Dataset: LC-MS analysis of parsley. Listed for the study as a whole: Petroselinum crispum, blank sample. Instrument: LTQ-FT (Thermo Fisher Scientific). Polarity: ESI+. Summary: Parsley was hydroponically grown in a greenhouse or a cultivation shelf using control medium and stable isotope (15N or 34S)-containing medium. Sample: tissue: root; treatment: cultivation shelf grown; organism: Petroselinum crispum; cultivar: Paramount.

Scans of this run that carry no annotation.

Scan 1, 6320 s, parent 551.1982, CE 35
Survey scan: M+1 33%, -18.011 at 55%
355.1635 11%, 426.2703 6%, 490.3835 7%, 505.1686 10%, 509.3742 14%, 515.4606 26%, 518.3205 7%, 532.5605 19%, 533.3438 100%, 536.2850 35%

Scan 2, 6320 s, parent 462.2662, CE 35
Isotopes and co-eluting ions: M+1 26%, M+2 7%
192.9900 11%, 207.0816 7%, 209.1325 6%, 309.3818 5%, 319.3285 25%, 337.3001 100%, 418.8699 6%, 420.7932 15%, 443.7316 9%, 444.5431 7%

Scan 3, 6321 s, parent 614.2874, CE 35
553.8970 19%, 567.8116 35%, 570.7688 26%, 589.8250 24%, 595.9745 100%, 596.8486 38%, 598.8775 64%, 599.8434 67%, 604.6203 20%, 605.4183 41%

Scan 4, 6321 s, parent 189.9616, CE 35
148.9404 4%, 171.9026 100%

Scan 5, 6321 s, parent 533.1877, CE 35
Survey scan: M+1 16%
479.2401 25%, 489.4133 13%, 490.3392 55%, 500.4351 27%, 503.4838 11%, 505.2978 12%, 514.5206 29%, 515.3505 100%, 518.1682 25%, 523.5759 10%

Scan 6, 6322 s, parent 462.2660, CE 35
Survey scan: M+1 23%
192.9820 7%, 206.9659 6%, 309.3564 5%, 319.3436 32%, 337.3440 100%, 418.8840 8%, 420.8383 10%, 443.6838 5%, 444.3607 6%, 452.9631 5%

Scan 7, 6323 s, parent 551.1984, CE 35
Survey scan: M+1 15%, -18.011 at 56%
355.1570 8%, 359.2927 6%, 505.1989 9%, 509.1481 16%, 515.3953 25%, 518.3574 6%, 531.3262 8%, 533.2032 100%, 535.6638 8%, 536.3532 30%

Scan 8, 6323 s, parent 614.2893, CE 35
568.0587 32%, 572.2221 26%, 573.0157 29%, 584.1552 26%, 585.9195 26%, 595.7868 95%, 596.7256 86%, 598.8030 100%, 599.9044 40%, 606.1177 34%

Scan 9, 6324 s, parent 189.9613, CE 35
148.8815 3%, 171.8720 100%

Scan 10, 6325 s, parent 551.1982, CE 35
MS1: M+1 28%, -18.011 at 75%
505.1205 9%, 508.0853 9%, 509.2712 23%, 515.4135 30%, 518.1945 8%, 521.3787 9%, 532.5598 21%, 533.3116 100%, 535.4855 10%, 536.3282 37%

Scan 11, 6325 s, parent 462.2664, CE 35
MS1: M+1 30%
193.0752 7%, 207.1061 5%, 241.2516 5%, 319.3523 27%, 337.2957 100%, 388.9147 6%, 418.8528 8%, 420.9256 9%, 443.7564 10%, 444.4535 9%

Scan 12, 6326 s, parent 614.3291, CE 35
570.3024 23%, 571.7243 26%, 572.7418 19%, 593.2712 20%, 595.9634 100%, 596.9291 27%, 598.9971 34%, 599.8774 29%, 604.7501 20%, 605.5795 20%

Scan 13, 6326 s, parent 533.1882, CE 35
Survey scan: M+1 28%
479.2690 26%, 489.3261 20%, 490.2864 52%, 500.2487 36%, 503.2969 14%, 505.1882 23%, 513.1756 18%, 514.4763 33%, 515.3478 100%, 518.2916 30%

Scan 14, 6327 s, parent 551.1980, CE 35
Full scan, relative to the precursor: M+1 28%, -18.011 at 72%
500.2663 9%, 508.3712 9%, 509.3749 22%, 514.5875 9%, 515.3903 39%, 518.2292 8%, 521.4688 9%, 532.5062 16%, 533.2619 100%, 536.3641 48%

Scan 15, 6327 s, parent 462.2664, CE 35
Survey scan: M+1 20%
193.0277 8%, 209.1079 5%, 227.2510 5%, 319.3842 28%, 337.3977 100%, 418.0308 5%, 418.8093 8%, 420.3079 7%, 421.0526 5%, 444.1229 14%

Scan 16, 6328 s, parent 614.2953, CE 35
568.1537 24%, 569.0231 36%, 569.9051 29%, 571.0536 36%, 595.8398 100%, 596.7643 59%, 598.8911 100%, 599.8445 62%, 605.1502 35%, 605.9890 25%

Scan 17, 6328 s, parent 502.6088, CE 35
459.0537 17%, 461.9225 18%, 482.3006 17%, 483.7375 27%, 484.4026 75%, 485.1900 35%, 486.1666 17%, 487.1899 100%, 488.1539 20%, 493.1716 25%

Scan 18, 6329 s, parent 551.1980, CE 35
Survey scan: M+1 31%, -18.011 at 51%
490.4115 7%, 505.4207 7%, 509.4490 9%, 515.2745 25%, 518.3317 8%, 521.3348 9%, 523.3384 8%, 531.2205 7%, 533.2161 100%, 536.1804 38%

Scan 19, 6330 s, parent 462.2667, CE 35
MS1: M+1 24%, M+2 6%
208.0368 5%, 209.1032 6%, 227.2711 6%, 319.3102 34%, 337.3107 100%, 418.7710 14%, 420.8178 7%, 443.8045 17%, 444.8800 11%, 453.0829 7%

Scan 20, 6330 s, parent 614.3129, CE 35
567.7873 38%, 569.9402 38%, 571.0026 46%, 584.8101 39%, 590.9703 54%, 595.8393 100%, 596.8989 91%, 598.9230 97%, 599.9857 81%, 606.3873 39%

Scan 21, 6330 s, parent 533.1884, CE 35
479.2227 27%, 489.2606 16%, 490.3140 63%, 491.7269 14%, 500.2567 23%, 503.3541 13%, 505.5067 20%, 513.2820 10%, 515.1280 100%, 518.2482 17%

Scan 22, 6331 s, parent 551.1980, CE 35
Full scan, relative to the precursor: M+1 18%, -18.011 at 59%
490.3141 9%, 505.3755 10%, 508.0731 9%, 509.2126 17%, 510.0394 10%, 515.3715 31%, 518.3834 11%, 532.5737 19%, 533.2522 100%, 536.3090 54%

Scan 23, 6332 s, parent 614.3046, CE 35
569.0474 29%, 572.1719 33%, 582.0344 17%, 592.2538 19%, 593.5284 18%, 594.3840 16%, 596.2064 100%, 598.1107 25%, 599.0320 24%, 599.8503 45%

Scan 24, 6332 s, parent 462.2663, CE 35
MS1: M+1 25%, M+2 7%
193.1014 6%, 207.1161 4%, 319.3716 25%, 337.3730 100%, 388.8902 4%, 417.9792 4%, 418.8376 11%, 420.8142 5%, 443.9856 14%, 453.7044 7%

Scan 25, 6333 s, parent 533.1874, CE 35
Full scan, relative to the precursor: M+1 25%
474.2579 9%, 479.2640 21%, 489.3488 17%, 490.3195 67%, 500.3123 29%, 503.2593 16%, 505.1652 28%, 514.5518 44%, 515.3452 100%, 518.2681 32%

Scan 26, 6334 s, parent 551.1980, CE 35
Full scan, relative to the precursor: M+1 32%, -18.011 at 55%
500.3256 7%, 509.2128 22%, 509.8420 9%, 515.3005 28%, 518.3349 9%, 531.1859 7%, 532.4886 14%, 533.2934 100%, 535.5463 8%, 536.3588 33%

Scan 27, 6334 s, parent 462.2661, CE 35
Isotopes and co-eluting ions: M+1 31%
193.1480 5%, 209.2194 4%, 319.3638 31%, 337.2765 100%, 417.9405 5%, 418.8847 15%, 420.7735 7%, 444.0721 17%, 444.9365 5%, 452.6626 5%

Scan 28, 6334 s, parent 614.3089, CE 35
568.9736 20%, 578.0070 16%, 584.2227 17%, 590.6993 25%, 595.7891 100%, 596.6882 40%, 598.8123 52%, 599.8330 30%, 605.2940 22%, 606.4382 30%

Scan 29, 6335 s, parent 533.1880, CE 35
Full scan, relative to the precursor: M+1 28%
479.3878 22%, 488.9959 24%, 490.2304 67%, 500.2978 33%, 505.4998 12%, 514.5699 42%, 515.2893 100%, 516.1076 15%, 518.1089 36%, 524.3003 23%

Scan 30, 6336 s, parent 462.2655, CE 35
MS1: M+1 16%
208.1799 7%, 241.1083 4%, 319.3917 26%, 337.3780 100%, 358.7678 5%, 418.8212 8%, 420.9553 4%, 443.8122 16%, 444.6963 6%, 452.8455 6%

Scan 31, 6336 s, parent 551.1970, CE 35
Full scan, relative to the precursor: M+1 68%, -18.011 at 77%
500.4316 12%, 505.2634 9%, 506.6987 12%, 509.3041 24%, 514.4415 9%, 515.3004 23%, 521.4592 9%, 532.6663 27%, 533.3514 100%, 536.2704 50%

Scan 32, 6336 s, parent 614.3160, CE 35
560.9699 20%, 569.8278 57%, 571.8700 25%, 584.1869 36%, 593.3707 26%, 595.7854 100%, 596.5593 95%, 598.9226 41%, 599.9239 40%, 605.3943 29%

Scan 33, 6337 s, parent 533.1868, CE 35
479.2447 21%, 489.3414 20%, 490.3384 65%, 500.2421 44%, 503.2678 22%, 505.3066 21%, 514.6965 36%, 515.3681 100%, 518.3156 31%, 523.8013 15%

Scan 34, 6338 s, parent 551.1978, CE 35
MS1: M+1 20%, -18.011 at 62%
355.1956 9%, 500.2194 9%, 505.1956 11%, 506.8523 8%, 509.2935 17%, 515.3585 37%, 518.4142 11%, 532.5493 19%, 533.3129 100%, 536.2321 57%

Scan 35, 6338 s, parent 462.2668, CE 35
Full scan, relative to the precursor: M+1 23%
227.2252 6%, 319.3445 22%, 337.3807 100%, 388.9458 6%, 418.2129 5%, 418.8789 13%, 443.9802 8%, 444.7574 5%, 452.8052 5%, 453.8473 6%

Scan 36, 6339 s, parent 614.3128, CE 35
567.8073 18%, 568.5607 18%, 585.7758 17%, 591.5113 22%, 596.1369 100%, 597.0675 25%, 598.7867 46%, 599.8688 69%, 606.1585 31%, 607.3085 18%

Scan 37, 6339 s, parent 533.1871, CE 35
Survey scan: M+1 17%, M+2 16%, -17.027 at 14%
479.3069 30%, 489.1838 22%, 490.3893 55%, 500.4041 32%, 503.0544 14%, 505.3069 16%, 514.4251 35%, 515.3743 100%, 517.9068 14%, 518.6265 26%

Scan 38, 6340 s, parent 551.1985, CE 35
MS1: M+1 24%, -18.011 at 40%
355.2623 6%, 490.2343 6%, 508.1277 9%, 509.2061 14%, 515.3416 27%, 518.2670 6%, 533.1920 100%, 535.6871 9%, 536.3464 36%, 541.8721 7%

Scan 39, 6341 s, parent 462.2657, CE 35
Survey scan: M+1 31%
193.1045 4%, 207.0813 5%, 208.1483 6%, 209.2043 5%, 241.2375 5%, 319.3040 23%, 337.3152 100%, 418.9760 10%, 420.7296 12%, 444.0531 15%

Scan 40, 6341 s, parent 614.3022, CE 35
539.9703 21%, 570.0320 24%, 571.3435 23%, 587.1320 27%, 595.8543 100%, 596.8359 61%, 597.8027 36%, 598.8856 73%, 599.9071 43%, 604.6913 39%

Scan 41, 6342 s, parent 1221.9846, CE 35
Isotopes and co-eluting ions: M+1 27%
778.1078 16%, 878.1187 22%, 879.1434 11%, 890.2075 15%, 978.0125 29%, 979.0934 11%, 990.2622 66%, 991.3629 7%, 1090.1658 100%, 1091.1307 10%

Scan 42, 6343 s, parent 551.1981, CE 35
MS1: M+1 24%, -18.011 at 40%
490.2204 7%, 505.2737 11%, 507.7624 7%, 509.2523 22%, 515.2936 23%, 518.1006 7%, 521.2930 9%, 523.0082 7%, 533.1986 100%, 536.2452 44%

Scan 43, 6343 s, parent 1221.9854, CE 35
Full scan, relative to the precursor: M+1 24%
778.1494 5%, 779.1979 3%, 866.1224 4%, 878.1412 23%, 890.1766 15%, 978.2704 24%, 979.2473 5%, 990.2471 37%, 1090.1238 100%, 1091.1155 4%

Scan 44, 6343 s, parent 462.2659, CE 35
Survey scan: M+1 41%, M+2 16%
227.1794 7%, 319.3706 34%, 337.3786 100%, 388.9121 9%, 417.9525 8%, 418.8586 11%, 419.9680 9%, 444.1317 17%, 444.8987 6%, 446.9961 7%

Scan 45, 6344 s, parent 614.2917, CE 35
555.9708 21%, 570.0181 43%, 586.0641 18%, 595.7647 100%, 596.5268 71%, 597.6063 49%, 598.8326 76%, 599.9199 43%, 601.7307 19%, 605.5657 43%

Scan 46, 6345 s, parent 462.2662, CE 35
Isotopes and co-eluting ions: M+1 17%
209.2214 5%, 309.2657 6%, 319.3727 28%, 337.3690 100%, 358.9466 8%, 388.9721 6%, 418.7992 14%, 420.9445 8%, 444.0340 14%, 446.7774 7%

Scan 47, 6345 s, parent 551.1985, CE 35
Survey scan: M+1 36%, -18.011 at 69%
490.4683 8%, 500.3867 10%, 505.1161 11%, 509.1075 22%, 515.3644 29%, 518.3694 11%, 532.5175 13%, 533.2795 100%, 535.5964 13%, 536.4041 47%

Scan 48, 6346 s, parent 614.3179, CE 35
567.7314 23%, 571.8332 30%, 584.2075 40%, 590.7706 22%, 591.5720 20%, 595.8312 100%, 597.0228 35%, 599.0574 64%, 599.8881 38%, 602.6803 29%

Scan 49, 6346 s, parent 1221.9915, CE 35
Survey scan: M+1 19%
778.1801 13%, 866.1434 7%, 878.1108 33%, 879.0974 5%, 890.1544 9%, 978.1450 32%, 979.0773 6%, 990.1442 50%, 1090.1855 100%, 1091.1255 7%
